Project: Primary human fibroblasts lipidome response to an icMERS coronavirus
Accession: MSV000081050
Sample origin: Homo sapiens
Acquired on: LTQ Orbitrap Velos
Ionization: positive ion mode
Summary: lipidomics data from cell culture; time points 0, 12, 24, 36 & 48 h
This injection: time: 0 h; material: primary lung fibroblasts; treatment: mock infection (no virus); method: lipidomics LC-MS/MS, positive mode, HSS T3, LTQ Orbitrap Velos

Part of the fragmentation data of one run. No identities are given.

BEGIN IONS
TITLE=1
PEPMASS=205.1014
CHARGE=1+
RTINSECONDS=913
97.0943 96
121.1235 205
123.1303 65
135.0339 943
145.1147 168
146.9101 178
149.0359 999
163.0740 445
164.0486 244
177.1268 332
187.1171 396
188.0609 79
190.1386 122
199.1991 128
200.0966 120
202.1706 670
203.1139 570
205.1049 139
END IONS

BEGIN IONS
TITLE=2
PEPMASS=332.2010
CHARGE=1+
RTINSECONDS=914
148.9771 119
159.0366 100
167.0575 77
171.0843 72
193.1311 68
219.2198 245
247.0621 201
247.9437 205
255.1186 277
269.0705 133
270.0077 83
273.2420 68
287.1696 451
288.1697 137
297.3179 228
314.2641 999
315.2388 232
325.3777 97
END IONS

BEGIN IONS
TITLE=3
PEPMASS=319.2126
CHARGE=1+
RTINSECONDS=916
137.0602 90
149.0574 38
163.1456 20
165.0963 25
179.1656 39
197.1267 385
207.1333 229
261.2580 49
263.1239 999
301.2715 195
END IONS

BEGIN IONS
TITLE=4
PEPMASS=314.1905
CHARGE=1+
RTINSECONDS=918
165.1379 67
219.0716 145
269.2804 20
279.1658 26
296.2700 452
297.1826 999
END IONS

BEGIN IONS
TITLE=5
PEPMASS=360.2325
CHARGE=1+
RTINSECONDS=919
167.1439 142
189.1623 175
209.1122 152
238.0328 152
262.3053 310
268.2400 208
271.0838 163
272.3058 169
275.0004 536
300.2208 238
302.2392 257
304.2850 192
315.2739 298
318.2482 229
319.1002 160
330.1133 185
342.2102 999
343.1544 225
END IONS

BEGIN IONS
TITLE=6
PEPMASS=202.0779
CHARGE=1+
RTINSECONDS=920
142.1590 92
184.2062 6
202.0779 999
END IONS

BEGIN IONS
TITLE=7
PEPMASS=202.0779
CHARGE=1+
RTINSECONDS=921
72.0283 97
112.0877 41
142.1643 999
144.1559 135
158.1832 128
160.9790 396
167.1222 94
184.2163 977
185.2286 332
198.0067 439
END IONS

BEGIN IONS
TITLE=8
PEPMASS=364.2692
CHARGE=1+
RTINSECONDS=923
206.1337 20
207.1856 29
247.1887 42
263.1297 64
264.9576 23
266.1755 27
304.2197 70
305.2365 33
306.2885 27
308.2116 36
319.2256 999
321.3263 30
323.2531 21
326.3661 41
328.1081 26
333.2314 28
346.3146 209
347.3713 50
END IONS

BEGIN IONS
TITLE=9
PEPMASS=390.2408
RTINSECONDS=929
219.1380 280
292.1905 283
306.1811 999
307.1665 23
390.2381 955
END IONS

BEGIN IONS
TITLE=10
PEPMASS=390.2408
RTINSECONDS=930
149.0296 21
172.1580 25
205.2373 25
219.1724 25
223.1552 26
252.1024 41
292.2083 553
293.0160 21
306.2251 999
307.3112 143
345.4142 52
362.3834 38
372.3734 84
373.2794 26
END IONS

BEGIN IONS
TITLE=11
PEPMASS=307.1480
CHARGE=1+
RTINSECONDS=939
109.1046 135
122.9379 136
139.0723 101
149.1092 108
167.0244 132
169.1485 220
177.2266 137
191.1757 120
195.2457 243
211.2408 121
215.1181 166
223.2305 157
229.0719 525
235.1335 100
237.2924 132
247.2138 101
251.1524 675
289.2667 999
END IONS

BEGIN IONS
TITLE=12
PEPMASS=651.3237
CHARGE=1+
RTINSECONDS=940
337.3991 231
357.3726 86
373.2997 106
423.8564 135
459.3519 69
545.4666 96
550.7769 76
562.4285 93
566.3647 81
572.8389 98
575.2587 119
588.5029 210
591.2795 106
593.2497 177
605.2496 90
609.2720 104
633.4609 999
634.4585 153
END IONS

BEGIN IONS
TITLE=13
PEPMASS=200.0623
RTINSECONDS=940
199.0545 28
199.1117 7
200.0058 6
200.0143 6
200.0223 5
200.0620 999
200.1006 11
200.1257 8
200.1614 11
200.2014 77
200.2371 28
END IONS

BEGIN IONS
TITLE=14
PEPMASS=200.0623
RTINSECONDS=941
57.0448 74
58.0341 89
59.0874 142
115.0944 73
141.0993 49
142.0924 228
154.1782 127
158.0217 147
164.1472 340
164.8101 83
167.1992 132
182.1681 999
191.2309 117
END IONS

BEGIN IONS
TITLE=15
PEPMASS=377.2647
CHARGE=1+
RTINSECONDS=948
123.0177 71
149.0455 72
227.2203 50
231.1655 73
251.2190 93
253.1404 80
255.1758 102
293.1296 64
297.2402 51
303.2332 61
317.3386 93
319.2109 109
332.3914 79
333.2704 82
341.3644 140
359.2567 999
360.3674 104
377.2668 840
END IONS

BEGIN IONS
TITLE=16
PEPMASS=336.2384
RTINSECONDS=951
104.9606 857
126.8931 989
159.9845 902
171.8311 918
195.9764 944
240.7578 900
333.8334 999
334.1731 944
END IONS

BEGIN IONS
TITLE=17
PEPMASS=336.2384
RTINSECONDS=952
137.1819 78
144.9398 79
194.9809 87
199.1324 93
211.1064 99
212.1715 192
218.0630 76
229.2871 83
234.1898 137
276.2675 326
277.1123 93
280.2738 197
290.3011 124
291.1542 91
294.3248 166
302.3754 118
318.3262 999
319.3310 191
END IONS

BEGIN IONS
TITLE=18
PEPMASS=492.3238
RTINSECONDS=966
308.2616 25
364.4138 39
380.4048 22
405.2935 999
407.2544 38
410.3875 21
418.3401 33
434.5228 22
456.3183 21
474.4235 353
475.3905 697
483.9740 180
END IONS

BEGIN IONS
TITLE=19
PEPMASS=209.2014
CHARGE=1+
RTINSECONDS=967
83.0879 71
100.1257 70
107.1412 58
109.0739 35
111.0415 42
123.0468 66
135.1365 36
137.0382 94
139.0372 48
151.0680 77
152.0753 34
153.1210 131
165.1303 81
166.1714 91
167.1090 42
173.0554 76
182.2164 163
191.0901 999
END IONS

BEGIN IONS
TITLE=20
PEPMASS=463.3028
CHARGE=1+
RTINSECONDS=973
216.2528 35
258.7340 32
343.3360 29
345.0750 33
359.1010 32
370.6877 53
371.4066 31
374.3319 46
379.3462 54
388.7809 30
403.3033 78
404.3275 44
405.3748 999
427.7201 67
445.3169 453
446.1911 500
446.9989 49
454.9927 801
END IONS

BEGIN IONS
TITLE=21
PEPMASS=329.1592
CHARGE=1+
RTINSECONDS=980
98.9839 999
128.9531 120
149.0596 152
174.9924 121
187.1118 411
209.0961 231
226.8861 111
245.2806 57
246.8180 64
255.1144 63
268.2634 899
269.1908 88
END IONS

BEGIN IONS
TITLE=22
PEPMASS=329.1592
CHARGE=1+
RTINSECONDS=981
157.1534 44
175.0345 48
187.0931 93
207.1862 66
209.0194 72
213.0736 264
216.9923 216
245.0491 55
251.0511 159
252.9692 257
255.3009 30
259.2081 86
268.2787 346
269.1443 206
273.0963 999
301.2838 59
311.2271 298
312.2577 48
END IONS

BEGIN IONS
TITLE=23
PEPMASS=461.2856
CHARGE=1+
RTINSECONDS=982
249.0097 66
289.2562 113
303.1550 117
321.3331 188
335.2037 84
339.2651 288
340.3054 75
348.3069 999
349.2966 269
374.3920 317
401.4796 76
402.2303 83
403.2897 77
405.4444 137
417.2745 145
419.1024 101
443.3650 635
444.4016 234
END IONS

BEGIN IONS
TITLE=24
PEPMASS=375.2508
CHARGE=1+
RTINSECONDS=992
207.1365 30
255.2310 26
259.1438 38
274.1673 81
291.1940 999
318.1808 89
332.2332 29
375.2510 937
END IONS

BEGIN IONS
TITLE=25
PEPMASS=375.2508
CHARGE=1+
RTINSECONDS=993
217.1812 48
255.2742 36
259.1676 270
274.1803 611
275.1887 27
291.1787 999
292.3000 116
293.2509 42
301.2603 42
302.2680 31
317.2359 179
318.2104 164
319.2383 32
330.2751 44
331.2831 65
333.2097 28
357.2537 203
358.2326 77
END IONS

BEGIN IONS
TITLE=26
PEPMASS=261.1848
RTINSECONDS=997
107.1049 39
123.0607 51
135.0617 260
139.1194 86
149.0954 468
151.1523 35
163.0568 477
175.1552 146
177.0753 999
191.1870 289
201.1468 73
203.1650 67
205.1146 265
217.1039 85
217.9765 40
220.0958 36
243.1431 600
244.1839 37
END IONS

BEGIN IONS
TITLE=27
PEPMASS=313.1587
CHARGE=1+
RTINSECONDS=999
91.1219 198
149.0758 91
217.0921 804
235.1395 246
253.2937 30
257.1452 170
271.2042 31
294.3576 42
295.1586 999
END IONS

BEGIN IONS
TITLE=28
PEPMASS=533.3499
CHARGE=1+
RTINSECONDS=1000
194.9879 575
300.9228 130
323.1108 129
421.2999 325
444.1032 157
446.2888 150
448.4268 154
471.5117 341
473.3209 341
474.4899 371
475.4216 423
476.3735 182
477.2659 368
488.4385 142
501.4571 235
515.4816 999
516.4494 873
525.2811 247
END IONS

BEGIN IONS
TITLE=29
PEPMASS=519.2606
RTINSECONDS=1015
319.1240 93
378.2400 90
379.3398 146
419.3275 83
433.2252 110
434.0637 179
443.2871 110
459.4103 468
460.2191 167
461.2496 157
474.4204 92
475.2487 96
477.3782 129
478.5139 82
483.2942 105
501.4762 999
502.4681 91
510.3971 234
END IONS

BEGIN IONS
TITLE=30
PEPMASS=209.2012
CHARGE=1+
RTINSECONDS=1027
83.0152 60
107.0920 22
109.1448 69
112.0010 33
121.0934 63
123.1317 40
125.1361 22
130.1218 87
135.1802 73
139.1813 116
151.0387 128
152.9867 256
165.1810 46
167.1659 167
168.1504 51
173.1181 93
181.2313 62
191.1075 999
END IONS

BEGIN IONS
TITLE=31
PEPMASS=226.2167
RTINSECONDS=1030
86.1186 296
96.1252 68
127.0367 160
135.0062 80
141.1240 172
150.0307 65
154.0854 119
166.0725 169
167.1747 407
173.1957 60
180.1795 140
184.1465 88
185.0782 176
193.1637 139
194.1687 74
198.0903 120
208.2187 999
209.1325 426
END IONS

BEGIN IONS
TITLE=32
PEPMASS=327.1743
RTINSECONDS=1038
70.0099 96
104.9753 30
133.0362 27
138.0412 29
151.1339 51
169.0772 999
174.9760 30
205.1395 86
207.0714 672
209.0610 43
214.1859 124
221.1354 28
225.1655 98
249.1865 57
251.0280 226
267.1683 59
299.2897 37
309.2751 257
END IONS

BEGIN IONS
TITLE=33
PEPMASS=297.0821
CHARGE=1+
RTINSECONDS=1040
109.0199 94
119.1302 134
137.0679 197
151.1100 251
165.1370 94
167.1456 119
177.0885 102
179.1352 137
181.1017 118
191.1888 127
193.1230 180
205.1302 106
219.0823 817
233.1793 90
251.2410 124
261.1913 388
279.2271 999
281.0260 278
END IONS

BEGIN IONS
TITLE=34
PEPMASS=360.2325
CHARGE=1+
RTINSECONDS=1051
135.1153 113
137.1146 64
149.1589 89
244.2873 111
260.2180 67
275.0404 111
281.3391 72
297.2082 218
299.3365 74
301.2043 86
304.3040 71
315.3098 849
330.0126 107
332.1741 161
338.7740 147
342.4247 999
343.3688 396
358.3888 106
END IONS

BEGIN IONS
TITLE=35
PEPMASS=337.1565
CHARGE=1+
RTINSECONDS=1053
193.0755 54
195.1208 46
215.1481 56
225.1950 41
233.1598 47
239.2541 35
259.2055 38
263.1919 105
265.2902 43
277.2363 137
279.2288 136
281.2006 133
291.2593 42
295.2791 90
301.2328 99
302.2792 38
309.1955 44
319.2677 999
END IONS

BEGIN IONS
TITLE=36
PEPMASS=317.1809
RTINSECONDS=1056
117.0411 867
118.0056 999
118.9960 281
148.9721 51
193.0995 41
194.1010 185
195.1508 165
205.1274 42
219.1722 87
220.1514 38
229.1822 62
243.2849 74
247.2031 58
259.3234 36
261.2400 71
271.3154 71
289.1606 45
299.2397 400
END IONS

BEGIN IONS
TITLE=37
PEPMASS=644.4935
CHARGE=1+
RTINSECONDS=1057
99.1364 59
117.0905 114
133.0858 999
177.1120 272
234.8948 79
244.1605 58
279.7561 66
315.6644 54
327.9003 66
364.8770 61
467.2084 63
END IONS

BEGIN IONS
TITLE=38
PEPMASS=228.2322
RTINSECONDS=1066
107.0616 34
126.1066 118
131.0963 87
135.0871 35
137.9385 86
151.1819 134
152.0826 98
154.0946 57
168.0412 120
170.1389 201
182.1850 101
185.1177 87
193.1369 391
195.1829 35
210.1725 704
211.1654 999
211.8384 60
218.8489 47
END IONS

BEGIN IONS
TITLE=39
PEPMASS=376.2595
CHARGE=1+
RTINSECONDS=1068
123.1167 56
169.1595 53
213.1502 76
219.2069 72
235.1082 55
256.2335 152
290.8875 65
292.3029 278
293.2764 493
319.3766 78
330.0397 90
331.3900 123
332.3541 90
333.1688 75
334.2949 83
358.3868 999
359.3877 599
371.1693 64
END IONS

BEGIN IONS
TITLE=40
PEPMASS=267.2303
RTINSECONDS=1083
95.0811 43
109.0353 44
123.1616 120
125.1244 57
151.0690 48
161.1251 40
165.1527 161
169.1333 113
183.1541 99
191.2021 75
193.1686 79
207.1278 49
211.2329 81
225.2244 57
231.1725 240
239.2357 50
249.2000 999
250.1906 44
END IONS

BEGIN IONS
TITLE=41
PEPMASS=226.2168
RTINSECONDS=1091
86.0789 510
100.0723 275
123.0721 136
126.0709 77
141.0854 157
142.1725 77
153.0858 78
154.1711 121
155.1461 48
166.1521 363
167.1843 374
168.1847 66
170.1264 110
181.1990 87
184.1584 110
208.1129 999
209.1892 345
210.1922 65
END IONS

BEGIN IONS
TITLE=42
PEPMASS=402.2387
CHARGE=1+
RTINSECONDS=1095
197.1174 91
253.2975 110
268.2118 138
283.2714 404
300.3352 165
317.0840 128
318.1797 770
330.3731 158
339.3261 263
342.3212 166
356.2370 269
357.3064 581
366.3713 148
374.3578 251
383.7282 426
384.4400 999
385.3668 470
393.3904 119
END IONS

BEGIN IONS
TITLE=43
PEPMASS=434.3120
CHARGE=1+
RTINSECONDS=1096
156.1060 149
208.9493 110
210.9243 139
281.3110 190
307.3521 101
308.0093 108
319.3265 118
323.0311 999
323.9379 148
324.9072 148
347.2315 100
371.3344 112
376.4638 340
389.4006 192
390.9654 101
402.4578 145
416.3008 686
417.2654 399
END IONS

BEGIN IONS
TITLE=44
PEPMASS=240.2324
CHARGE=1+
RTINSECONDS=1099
86.1162 360
100.1390 781
123.1044 92
150.1559 225
153.1941 94
155.1919 165
164.1943 128
165.1572 105
177.0883 110
181.1442 762
182.1296 188
185.1633 106
195.9741 80
198.0614 79
199.8850 93
212.2596 99
222.2497 999
223.2633 438
END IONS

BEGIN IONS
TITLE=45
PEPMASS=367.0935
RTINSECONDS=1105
138.0758 170
140.1211 113
149.0788 64
193.1962 50
223.2151 85
239.0828 58
241.2234 57
245.2994 138
293.3148 72
297.2926 63
307.3537 128
309.0728 999
311.2330 118
321.3303 103
339.3624 125
340.1267 270
348.6761 144
349.3653 801
END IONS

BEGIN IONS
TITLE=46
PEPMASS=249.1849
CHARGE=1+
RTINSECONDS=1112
81.1048 76
109.1159 185
118.0483 366
123.1539 109
132.0986 999
137.0948 77
149.1582 76
151.1524 109
161.2093 105
163.1413 113
165.1299 74
175.1955 146
179.0695 212
189.1118 89
191.1709 131
193.1785 219
203.2156 68
231.2390 804
END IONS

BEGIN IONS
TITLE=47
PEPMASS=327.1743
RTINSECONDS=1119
104.9889 256
143.0696 121
175.0044 110
183.0847 204
205.1761 144
209.0765 253
221.1832 224
223.1945 234
233.1457 115
249.1830 323
251.0028 843
267.1540 120
271.1790 348
281.3247 113
285.2605 123
291.3427 149
309.2712 999
310.3092 98
END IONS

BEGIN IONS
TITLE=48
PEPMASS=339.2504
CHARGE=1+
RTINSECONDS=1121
112.9973 70
126.9664 121
181.1292 51
195.1069 53
209.2067 47
213.1594 71
223.1454 42
235.2038 130
265.2432 60
269.2210 49
279.2851 50
283.2458 121
293.3292 70
297.2287 100
303.3360 91
307.3734 115
321.3284 999
322.3823 96
END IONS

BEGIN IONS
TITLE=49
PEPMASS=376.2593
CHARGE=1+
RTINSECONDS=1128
209.1259 104
235.2062 86
264.2549 105
278.1168 104
293.2501 250
302.2622 108
303.2169 98
305.1463 113
313.2555 146
314.2025 99
318.2676 167
319.2145 96
320.3128 192
331.3573 388
332.2523 121
348.4164 131
358.3729 999
359.2662 424
END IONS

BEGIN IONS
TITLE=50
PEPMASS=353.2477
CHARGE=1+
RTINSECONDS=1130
109.0344 49
135.1608 41
149.1011 60
151.0963 51
165.1217 37
189.1634 88
203.1825 51
209.2511 40
227.0897 329
231.1183 559
241.1610 63
251.1463 44
279.3337 38
293.2846 57
297.2225 129
307.3835 74
335.3240 999
336.3651 67
END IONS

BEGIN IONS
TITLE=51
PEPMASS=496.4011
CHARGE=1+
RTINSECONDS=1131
184.0232 999
441.3899 34
451.4633 144
478.3711 839
479.3447 57
END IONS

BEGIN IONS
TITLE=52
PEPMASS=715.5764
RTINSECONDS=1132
517.4294 357
518.4686 344
572.5383 226
586.6907 421
600.5869 704
615.1395 318
630.2401 309
631.3510 272
634.2913 245
639.4725 331
644.7574 377
655.4431 316
657.6767 999
659.0121 390
687.1457 289
697.4017 229
698.3973 736
699.7836 277
END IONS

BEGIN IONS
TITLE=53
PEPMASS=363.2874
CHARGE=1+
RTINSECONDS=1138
95.0846 12
109.1008 20
111.1171 13
121.1004 14
123.1166 12
133.0858 112
135.0797 11
135.1169 10
149.0591 13
151.0965 18
177.1132 20
195.1227 62
251.0467 399
307.1093 394
363.2863 999
END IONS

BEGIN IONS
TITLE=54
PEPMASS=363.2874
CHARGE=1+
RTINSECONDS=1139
85.1222 21
88.9920 141
133.0774 138
151.1128 64
177.0915 170
181.2108 32
195.1190 793
247.2302 44
251.1215 52
257.3032 216
301.3639 71
303.2958 38
305.3733 62
307.1789 999
308.1601 55
345.2942 273
346.3450 28
END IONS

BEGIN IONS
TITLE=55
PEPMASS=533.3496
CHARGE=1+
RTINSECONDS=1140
258.8676 146
381.3479 221
388.3123 167
413.1856 155
433.0926 141
455.3906 191
457.3900 202
470.5279 161
471.2510 156
473.5294 560
475.2724 741
477.3546 289
484.0353 201
489.4711 283
515.4261 999
516.4050 675
522.5905 283
524.6906 356
END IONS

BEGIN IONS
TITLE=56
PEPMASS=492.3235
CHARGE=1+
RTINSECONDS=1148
209.1489 29
267.1808 45
389.2321 27
407.2100 35
419.3953 30
429.2422 42
431.4100 29
432.4735 32
436.3733 24
438.3240 25
447.4773 72
456.2981 22
457.4359 26
460.3934 40
474.3280 250
475.3654 999
476.2372 33
483.9831 45
END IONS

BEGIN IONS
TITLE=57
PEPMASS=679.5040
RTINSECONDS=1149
437.5150 141
446.9637 112
459.4068 173
479.4658 112
505.1163 91
518.4929 107
528.5473 97
553.4870 999
594.5359 492
608.5474 167
621.6530 96
622.5652 118
634.8819 93
636.4946 136
649.8192 169
650.6345 211
661.4681 473
662.6187 483
END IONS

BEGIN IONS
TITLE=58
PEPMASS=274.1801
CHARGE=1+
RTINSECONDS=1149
98.0142 19
98.9603 21
109.0796 26
128.9534 198
149.0607 23
196.1120 98
204.1479 27
232.1697 92
274.1798 999
END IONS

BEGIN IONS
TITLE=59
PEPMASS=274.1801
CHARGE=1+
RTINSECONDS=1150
90.9149 48
144.0828 52
164.2004 88
189.2389 51
190.1466 168
196.1334 76
199.1789 73
204.1335 338
205.2432 55
209.2574 48
214.1889 83
214.9945 179
217.1951 110
229.0279 86
239.1191 263
246.2602 104
256.2459 345
257.1836 999
END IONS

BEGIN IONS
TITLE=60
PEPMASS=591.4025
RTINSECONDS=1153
419.4644 27
428.3370 23
479.5580 25
489.4143 26
506.9677 35
521.0963 22
523.5092 20
531.3683 37
532.3779 51
533.4138 999
545.4862 21
546.6201 24
573.4521 123
574.5032 104
END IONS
